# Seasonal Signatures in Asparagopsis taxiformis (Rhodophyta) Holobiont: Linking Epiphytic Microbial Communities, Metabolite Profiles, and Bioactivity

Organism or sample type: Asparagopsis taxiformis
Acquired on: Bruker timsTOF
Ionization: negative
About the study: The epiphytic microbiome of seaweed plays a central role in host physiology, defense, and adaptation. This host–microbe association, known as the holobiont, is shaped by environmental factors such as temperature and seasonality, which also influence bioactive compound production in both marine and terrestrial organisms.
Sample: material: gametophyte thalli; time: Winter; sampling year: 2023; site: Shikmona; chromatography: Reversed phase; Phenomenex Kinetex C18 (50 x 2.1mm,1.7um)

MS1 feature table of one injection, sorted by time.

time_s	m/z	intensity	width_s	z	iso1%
306	154.124	2.9e3	8	-	-
306	211.098	2.2e3	11	-	-
306	428.821	2.0e3	6	-	-
308	228.833	1.8e3	32	-	-
310	330.762	1.7e3	39	-	-
310	434.845	1.4e3	15	-	-
312	299.045	2.3e3	26	-	-
313	178.844	2.6e3	123	-	-
313	335.052	2.2e3	5	-	-
313	221.119	2.1e3	7	-	-
314	180.842	2.6e3	164	-	-
315	301.052	2.0e3	23	-	-
315	224.876	1.4e3	15	-	-
318	118.912	2.2e3	159	-	-
318	292.846	1.6e3	71	-	-
319	398.810	1.1e3	6	-	-
320	226.874	1.4e3	24	-	-
321	506.833	1.5e3	41	-	-
321	138.875	1.2e3	40	-	-
322	373.677	2.1e3	41	-	-
322	142.917	1.4e3	24	-	-
326	546.113	3.1e3	8	-	-
326	480.175	2.1e3	5	-	-
328	375.675	1.7e3	24	-	-
328	350.851	1.3e3	10	-	-
329	371.679	1.5e3	27	-	-
334	284.742	2.3e3	92	-	-
335	380.714	2.1e3	105	-	-
335	396.812	1.3e3	11	-	-
336	332.838	1.2e3	9	-	-
339	398.810	1.2e3	15	-	-
341	115.004	2.6e3	6	-	-
341	288.887	1.7e3	33	-	-
342	226.874	1.3e3	19	-	-
343	195.139	3.2e3	5	-	-
343	332.834	2.1e3	4	-	-
343	330.840	1.5e3	31	-	-
344	239.129	2.6e3	5	-	-
344	312.824	1.3e3	14	-	-
344	224.876	1.2e3	16	-	-
345	374.784	2.2e3	4	-	-
345	386.792	1.7e3	5	-	-
345	418.773	1.6e3	4	-	-
346	466.719	3.0e3	5	-	-
346	540.679	2.6e3	5	-	-
346	464.720	2.6e3	5	-	-
346	538.681	2.5e3	6	-	-
346	384.794	2.5e3	6	-	-
346	542.677	2.1e3	4	-	-
346	206.831	1.5e3	58	-	-
347	466.678	3.3e3	5	-	-
347	638.581	2.4e3	5	-	-
347	514.666	1.8e3	4	-	-
347	500.815	1.3e3	17	-	-
348	542.578	2.3e3	4	-	-
348	556.656	2.2e3	4	-	-
348	538.582	2.1e3	5	-	-
348	161.101	1.8e3	19	-	-
348	558.654	1.7e3	4	-	-
349	248.815	1.8e3	46	-	-
350	204.971	1.4e3	40	-	-
350	306.899	1.4e3	29	-	-
350	332.838	1.2e3	8	-	-
351	434.846	1.6e3	59	-	-
354	100.986	2.9e3	162	-	-
354	246.943	1.4e3	12	-	-
354	380.714	1.2e3	7	-	-
357	276.937	3.2e3	7	-	-
357	244.875	1.6e3	19	-	-
358	546.826	1.4e3	43	-	-
358	456.835	1.3e3	15	-	-
359	303.844	3.3e3	10	-	-
359	216.833	2.7e3	14	-	-
359	305.843	2.1e3	5	-	-
359	170.845	1.6e3	27	-	-
360	167.108	3.2e3	7	-	-
360	362.752	2.8e3	8	-	-
360	301.847	1.8e3	7	-	-
360	208.829	1.5e3	65	-	-
360	214.836	1.3e3	8	-	-
360	144.975	1.3e3	13	-	-
361	360.754	2.3e3	8	-	-
361	422.657	2.1e3	66	-	-
362	578.035	2.7e3	5	-	-
362	124.925	2.5e3	11	-	-
362	126.922	2.3e3	11	-	-
363	255.161	2.6e3	9	-	-
363	125.024	1.7e3	4	-	-
366	361.242	2.9e3	10	-	-
367	209.155	2.6e3	8	-	-
367	184.968	1.4e3	10	-	-
368	288.738	2.2e3	93	-	-
368	330.840	1.8e3	9	-	-
369	211.171	3.2e3	6	-	-
369	138.875	1.5e3	18	-	-
369	398.811	1.3e3	4	-	-
369	290.848	1.3e3	7	-	-
370	416.664	2.2e3	61	-	-
370	120.910	2.0e3	120	-	-
370	292.846	1.6e3	6	-	-
370	332.838	1.4e3	11	-	-
370	164.899	1.3e3	9	-	-
370	360.827	1.2e3	6	-	-
370	174.841	1.1e3	8	-	-
371	323.186	1.7e3	4	-	-
374	504.712	3.4e3	14	-	-
374	502.713	2.3e3	22	-	-
374	506.709	2.1e3	15	-	-
374	408.771	1.5e3	18	-	-
375	354.848	2.3e3	40	-	-
375	378.779	1.3e3	13	-	-
377	376.781	1.6e3	14	-	-
377	552.698	1.3e3	8	-	-
377	386.810	1.3e3	7	-	-
378	227.166	3.0e3	6	-	-
378	326.907	2.3e3	9	-	-
379	310.878	2.3e3	147	-	-
379	550.701	1.5e3	13	-	-
380	506.833	3.1e3	67	-	-
380	204.914	2.9e3	187	-	-
380	340.868	2.2e3	7	-	-
380	402.778	2.1e3	19	-	-
380	342.867	1.8e3	5	-	-
380	246.899	1.6e3	21	-	-
381	239.060	3.3e3	5	-	-
381	140.978	3.3e3	206	-	-
381	350.851	2.1e3	39	-	-
382	184.968	2.0e3	19	-	-
382	144.976	1.6e3	11	-	-
384	244.906	2.6e3	120	-	-
384	534.821	1.8e3	7	-	-
384	376.907	1.7e3	44	-	-
384	241.217	1.2e3	18	-	-
385	194.906	2.0e3	65	-	-
385	166.958	1.7e3	54	-	-
385	204.971	1.6e3	11	-	-
385	612.798	1.4e3	16	-	-
385	134.895	1.1e3	7	-	-
386	456.835	1.4e3	14	-	-
387	350.871	2.6e3	68	-	-
387	242.790	1.6e3	20	-	-
387	246.943	1.3e3	23	-	-
388	310.936	1.6e3	43	-	-
388	244.875	1.5e3	77	-	-
389	644.734	2.2e3	6	-	-
389	596.746	2.0e3	14	-	-
389	514.823	1.8e3	12	-	-
390	642.735	1.8e3	4	-	-
390	270.943	1.8e3	66	-	-
390	516.821	1.8e3	12	-	-
390	138.875	1.4e3	13	-	-
390	166.898	1.3e3	7	-	-
392	226.831	2.3e3	22	-	-
393	416.846	3.3e3	12	-	-
393	292.846	1.2e3	5	-	-
394	178.844	2.6e3	7	-	-
394	118.911	1.9e3	6	-	-
394	271.228	1.6e3	5	-	-
394	120.910	1.4e3	10	-	-
395	330.840	1.1e3	6	-	-
397	185.192	3.4e3	6	-	-
397	470.610	2.2e3	6	-	-
397	473.074	1.9e3	9	-	-
397	412.750	1.4e3	8	-	-
397	170.845	1.2e3	20	-	-
398	508.964	2.9e3	10	-	-
398	385.166	2.3e3	8	-	-
398	590.889	2.3e3	8	-	-
398	588.891	2.2e3	7	-	-
398	464.617	2.2e3	6	-	-
398	350.234	1.8e3	8	-	-
400	371.073	3.0e3	7	-	-
400	894.813	2.0e3	14	-	-
401	346.758	2.9e3	5	-	-
401	498.706	2.4e3	9	-	-
401	442.678	2.0e3	5	-	-
401	500.704	1.7e3	5	-	-
401	746.956	1.7e3	11	-	-
401	496.706	1.6e3	5	-	-
402	162.841	2.8e3	9	-	-
402	218.832	1.3e3	14	-	-
402	310.936	1.3e3	42	-	-
405	638.875	2.5e3	15	-	-
405	986.748	1.7e3	5	-	-
406	188.906	3.2e3	8	-	-
406	226.831	3.0e3	7	-	-
406	634.879	2.8e3	15	-	-
406	380.715	2.3e3	5	-	-
406	495.300	1.8e3	8	-	-
407	510.687	3.3e3	8	-	-
407	880.817	1.9e3	11	-	-
407	166.898	1.5e3	23	-	-
408	878.818	2.4e3	5	-	-
409	246.899	1.4e3	14	-	-
409	204.971	1.2e3	23	-	-
410	269.213	1.8e3	8	-	-
410	772.888	1.4e3	5	-	-
414	359.187	2.9e3	4	-	-
414	246.943	1.3e3	19	-	-
415	210.888	1.4e3	22	-	-
